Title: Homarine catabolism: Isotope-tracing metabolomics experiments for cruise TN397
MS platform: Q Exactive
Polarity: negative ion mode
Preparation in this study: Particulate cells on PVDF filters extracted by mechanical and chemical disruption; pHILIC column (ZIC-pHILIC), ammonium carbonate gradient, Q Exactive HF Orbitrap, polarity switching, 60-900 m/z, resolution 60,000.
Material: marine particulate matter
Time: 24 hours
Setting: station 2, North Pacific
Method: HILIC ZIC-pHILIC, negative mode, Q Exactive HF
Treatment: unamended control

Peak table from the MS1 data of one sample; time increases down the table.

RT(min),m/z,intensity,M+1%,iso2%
14.51,84.027,1.3e5,-,-
14.51,183.067,1.3e5,-,-
14.51,160.062,1.3e5,-,-
14.51,193.073,1.2e5,-,-
14.51,164.082,1.2e5,-,-
14.51,162.078,1.2e5,-,-
14.51,165.078,1.2e5,-,-
14.51,94.040,1.1e5,-,-
14.51,79.029,9.9e4,-,-
14.51,204.089,8.8e4,-,-
14.51,147.056,7.7e4,-,-
14.51,96.019,6.9e4,-,-
14.51,168.041,6.4e4,-,-
14.51,185.046,5.8e4,-,-
14.51,109.003,5.6e4,-,-
14.51,217.073,5.1e4,-,-
14.51,170.047,5.1e4,-,-
14.51,126.019,5.1e4,-,-
14.52,159.031,8.0e4,-,-
14.52,230.105,6.1e4,-,-
14.52,119.048,5.3e4,-,-
14.52,237.089,5.2e4,-,-
14.55,160.051,1.9e5,-,-
14.57,113.035,2.0e5,-,-
14.57,114.019,1.9e5,-,-
14.57,152.046,1.7e5,-,-
14.57,98.035,1.5e5,-,-
14.57,129.030,9.3e4,-,-
14.57,151.051,9.1e4,-,-
14.58,108.019,4.1e5,-,-
14.58,61.004,1.8e5,-,-
14.58,127.050,1.2e5,-,-
14.61,99.019,5.7e5,-,-
14.64,84.008,5.5e5,-,-
14.66,100.959,4.2e5,-,-
14.67,111.055,5.9e5,-,-
14.67,124.954,5.1e5,-,-
14.67,61.115,4.6e5,-,-
14.67,227.062,3.7e5,-,-
14.69,620.850,5.5e5,-,-
14.69,81.952,4.4e5,-,-
14.70,75.008,4.2e5,-,-
14.70,198.919,2.9e5,-,-
14.72,88.003,4.9e5,-,-
14.72,96.934,4.9e5,-,-
14.73,191.013,4.8e5,-,-
14.73,97.030,4.2e5,-,-
14.75,95.951,6.0e5,-,-
14.75,294.891,5.8e5,-,-
14.75,195.931,4.8e5,-,-
14.79,194.784,4.7e5,-,-
14.79,100.959,3.7e5,-,-
14.84,61.115,5.0e5,-,-
14.87,115.075,3.9e5,-,-
14.87,87.008,3.2e5,-,-
14.90,99.019,4.4e5,-,-
14.90,111.019,3.3e5,-,-
14.93,76.987,5.1e5,-,-
14.93,232.874,2.1e5,-,-
14.96,75.008,5.1e5,-,-
14.96,172.062,2.8e5,-,-
14.96,73.028,2.3e5,-,-
14.98,124.051,5.3e5,-,-
14.98,114.019,2.9e5,-,-
14.99,76.003,3.8e5,-,-
14.99,146.072,3.1e5,-,-
14.99,119.024,2.8e5,-,-
14.99,95.979,1.7e5,-,-
15.01,61.004,2.1e5,-,-
15.03,61.002,5.1e5,-,-
15.03,154.965,1.4e5,-,-
15.05,249.977,3.6e5,-,-
15.05,118.941,3.4e5,-,-
15.06,152.917,5.5e5,-,-
15.06,76.969,2.0e5,-,-
15.08,73.016,3.3e5,-,-
15.08,210.078,1.4e5,-,-
15.09,119.061,1.8e5,-,-
15.09,103.998,1.2e5,-,-
15.11,161.083,1.3e5,-,-
15.11,159.031,9.7e4,-,-
15.11,204.089,8.7e4,-,-
15.12,104.024,2.0e5,-,-
15.12,138.019,9.6e4,-,-
15.12,283.265,8.9e4,-,-
15.14,84.019,2.1e5,-,-
15.14,61.027,1.4e5,-,-
15.15,149.046,3.7e5,-,-
15.15,201.078,1.5e5,-,-
15.15,184.062,1.5e5,-,-
15.15,255.233,1.4e5,-,-
15.15,203.093,1.3e5,-,-
15.15,151.051,1.2e5,-,-
15.15,169.051,1.1e5,-,-
15.15,94.040,1.0e5,-,-
15.15,115.029,1.0e5,-,-
15.15,225.089,9.3e4,-,-
15.15,148.062,8.9e4,-,-
15.15,213.089,8.2e4,-,-
15.15,316.861,7.0e4,-,-
